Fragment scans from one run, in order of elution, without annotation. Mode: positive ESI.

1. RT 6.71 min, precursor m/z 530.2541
abundant (> 40 %): [530.2534, 512.3580, 244.1693]
less abundant (10–40 %): [494.3462, 316.1539]
low abundance (≤ 10 %): [236.1490]

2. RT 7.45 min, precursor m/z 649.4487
abundant (> 40 %): [253.1404, 223.1299, 207.0987, 177.0882]
less abundant (10–40 %): [193.1195]
low abundance (≤ 10 %): [369.2238, 299.1824, 283.1503, 269.1718, 131.1065, 59.0499]

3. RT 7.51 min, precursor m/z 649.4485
abundant (> 40 %): [253.1404, 223.1299, 207.0987, 177.0882]
less abundant (10–40 %): [193.1195]
low abundance (≤ 10 %): [369.2245, 299.1824, 283.1514, 269.1716, 131.1066, 59.0498]

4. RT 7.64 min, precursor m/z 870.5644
abundant (> 40 %): [870.5636]
less abundant (10–40 %): [592.2670, 591.2598, 531.2387, 519.2386]
low abundance (≤ 10 %): [838.5376, 594.2799, 593.2737, 560.2415, 548.2774, 533.2543, 532.2417, 520.2460, 516.2516, 505.2201, 492.2523, 460.2243, 459.2174]

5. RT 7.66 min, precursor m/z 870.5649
abundant (> 40 %): [870.5634]
less abundant (10–40 %): [592.2668, 591.2596, 531.2384, 519.2383]
low abundance (≤ 10 %): [838.5370, 594.2770, 593.2750, 560.2429, 548.2776, 533.2545, 532.2467, 520.2462, 516.2525, 505.2205, 503.2443, 492.2514, 460.2247, 459.2163]

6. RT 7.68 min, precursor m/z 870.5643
abundant (> 40 %): [870.5635]
less abundant (10–40 %): [592.2668, 591.2594, 531.2385, 519.2384]
low abundance (≤ 10 %): [838.5374, 594.2794, 593.2747, 560.2429, 548.2781, 533.2540, 532.2449, 520.2463, 516.2524, 505.2233, 503.2462, 492.2512, 460.2260, 459.2175]

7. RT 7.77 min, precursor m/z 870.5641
abundant (> 40 %): [870.5635]
less abundant (10–40 %): [592.2667, 591.2596, 531.2385, 519.2385]
low abundance (≤ 10 %): [838.5366, 594.2791, 593.2742, 560.2422, 548.2776, 533.2543, 532.2444, 520.2460, 516.2505, 505.2234, 492.2517, 460.2245, 459.2173]

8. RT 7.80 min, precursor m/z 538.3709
abundant (> 40 %): [538.3710, 451.3026]
less abundant (10–40 %): [479.2976, 155.0677]
low abundance (≤ 10 %): [435.3078, 283.2616, 225.1093]

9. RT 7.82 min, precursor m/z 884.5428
abundant (> 40 %): [884.5430]
less abundant (10–40 %): [606.2456, 605.2388, 545.2178, 533.2175]
low abundance (≤ 10 %): [852.5170, 607.2545, 574.2195, 573.2111, 562.2568, 547.2333, 546.2227, 534.2252, 530.2313, 517.2230, 506.2312, 474.2039, 473.1960]

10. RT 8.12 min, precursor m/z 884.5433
abundant (> 40 %): [884.5430]
less abundant (10–40 %): [606.2457, 605.2390, 547.2332, 545.2179, 533.2176]
low abundance (≤ 10 %): [852.5178, 607.2533, 574.2200, 573.2135, 562.2570, 546.2233, 534.2250, 530.2296, 517.2237, 506.2299, 500.2216, 474.2046, 473.1967]

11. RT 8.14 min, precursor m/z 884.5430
abundant (> 40 %): [884.5430, 605.2388]
less abundant (10–40 %): [606.2456, 547.2336, 545.2178, 533.2172]
low abundance (≤ 10 %): [852.5161, 607.2537, 590.2543, 574.2194, 573.2114, 562.2571, 546.2228, 534.2252, 530.2305, 517.2223, 506.2318, 500.2190, 474.2040, 473.1959]

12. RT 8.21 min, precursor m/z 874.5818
abundant (> 40 %): [874.5807, 595.2802]
less abundant (10–40 %): [596.2838, 594.2762, 535.2604]
low abundance (≤ 10 %): [593.2722, 536.2634, 534.2573, 533.2537]

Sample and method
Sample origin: Ptelea trifoliata
MS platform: Orbitrap Fusion
Material: stem
Setting: botanical garden, adult live plants
Study: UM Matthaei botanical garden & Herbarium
